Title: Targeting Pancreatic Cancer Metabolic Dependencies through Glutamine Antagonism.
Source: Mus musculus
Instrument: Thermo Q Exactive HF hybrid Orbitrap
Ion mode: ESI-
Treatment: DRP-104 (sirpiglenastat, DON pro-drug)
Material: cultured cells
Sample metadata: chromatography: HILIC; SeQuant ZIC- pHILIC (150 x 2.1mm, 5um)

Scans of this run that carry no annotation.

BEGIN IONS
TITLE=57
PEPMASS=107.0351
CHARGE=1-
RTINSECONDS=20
65.0134 100
66.0087 17
77.9658 24
77.9760 48
77.9857 59
77.9913 42
78.0009 45
78.0046 28
78.0084 46
78.0137 28
78.0167 46
78.0211 30
107.0357 98
END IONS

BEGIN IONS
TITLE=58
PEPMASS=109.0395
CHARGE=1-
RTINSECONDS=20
54.9603 17
67.0290 41
77.9656 28
77.9707 21
77.9760 42
77.9805 25
77.9852 51
77.9908 84
78.0000 100
78.0079 43
78.0130 99
78.0203 37
78.0248 25
95.9116 27
109.0395 44
END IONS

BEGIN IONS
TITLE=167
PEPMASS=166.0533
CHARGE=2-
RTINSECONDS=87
77.9776 3
77.9877 6
78.0001 3
78.0086 4
78.0142 3
78.0230 4
79.9563 52
80.9637 2
110.8981 2
110.9061 2
121.8295 3
121.8518 7
121.8736 6
121.8909 3
121.9019 2
121.9187 3
166.0537 100
END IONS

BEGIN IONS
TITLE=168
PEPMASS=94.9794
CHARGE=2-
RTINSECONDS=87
76.9690 100
77.9927 4
78.0040 5
78.0126 7
78.0179 3
94.9796 57
110.6779 3
END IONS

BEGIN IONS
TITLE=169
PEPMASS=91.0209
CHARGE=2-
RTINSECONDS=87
59.9662 15
74.9897 82
75.9609 8
77.9802 6
77.9915 12
78.0025 10
78.0076 6
78.0109 7
78.0164 7
78.0248 7
91.0207 9
93.0003 100
95.6656 4
END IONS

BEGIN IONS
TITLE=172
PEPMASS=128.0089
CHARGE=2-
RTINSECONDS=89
77.9656 17
77.9775 23
77.9820 25
77.9876 23
77.9929 58
78.0037 43
78.0117 63
78.0173 30
78.0252 40
78.0474 18
83.1557 16
90.0400 15
95.9362 16
110.6650 18
110.6817 17
121.8137 18
121.8356 32
121.8559 90
121.8785 100
121.9045 59
121.9195 32
128.0094 63
END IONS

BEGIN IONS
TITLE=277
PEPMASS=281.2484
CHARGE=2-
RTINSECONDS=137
77.9781 2
77.9890 3
77.9987 2
78.0073 1
78.0120 4
78.0202 1
78.0248 1
96.2189 1
110.9393 1
110.9593 1
121.8321 1
121.8532 3
121.8607 1
121.8724 3
121.8894 2
121.8984 4
121.9143 1
121.9239 1
129.3973 1
129.4075 1
212.2627 1
281.2489 100
END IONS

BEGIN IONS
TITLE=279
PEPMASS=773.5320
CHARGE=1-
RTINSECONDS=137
77.9905 5
78.0141 3
78.9580 5
121.8516 6
121.8762 6
121.8979 5
152.9951 4
281.2489 100
773.5344 23
END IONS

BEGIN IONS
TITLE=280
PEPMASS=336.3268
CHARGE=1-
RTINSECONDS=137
73.9259 3
77.9674 3
77.9786 4
77.9887 7
77.9942 6
77.9994 3
78.0044 8
78.0078 4
78.0119 8
78.0175 5
78.0245 7
121.8349 7
121.8544 13
121.8650 4
121.8743 11
121.8850 7
121.9016 13
121.9099 4
121.9239 5
152.1840 3
223.0140 2
336.3279 100
END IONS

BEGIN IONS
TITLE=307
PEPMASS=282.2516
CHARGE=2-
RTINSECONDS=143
77.9819 2
77.9878 1
77.9930 4
78.0039 3
78.0120 3
78.0206 1
78.0252 2
111.1962 1
111.2040 2
121.8321 1
121.8409 1
121.8521 3
121.8626 2
121.8736 3
121.8844 2
121.8931 1
121.9012 4
121.9261 1
183.8279 1
211.8035 3
224.5587 1
282.2523 100
END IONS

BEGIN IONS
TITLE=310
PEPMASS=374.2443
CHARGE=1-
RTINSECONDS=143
73.9389 1
77.9845 2
77.9933 3
78.0043 4
78.0084 2
78.0123 3
78.0175 2
78.0253 2
78.0401 1
121.8511 1
121.8617 3
121.8830 5
121.8984 4
121.9243 2
158.1212 1
189.1038 1
211.8891 3
227.2495 1
232.1099 6
266.0977 1
357.8557 1
374.2455 100
END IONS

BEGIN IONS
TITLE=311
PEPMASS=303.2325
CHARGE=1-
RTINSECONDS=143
59.0128 3
77.9652 3
77.9699 2
77.9787 5
77.9906 12
78.0042 8
78.0142 11
78.0198 5
78.0245 5
121.8339 4
121.8426 4
121.8595 10
121.8734 10
121.8854 9
121.8950 5
121.9052 9
121.9241 6
182.1591 4
211.8749 5
211.8985 5
259.2433 8
303.2333 100
END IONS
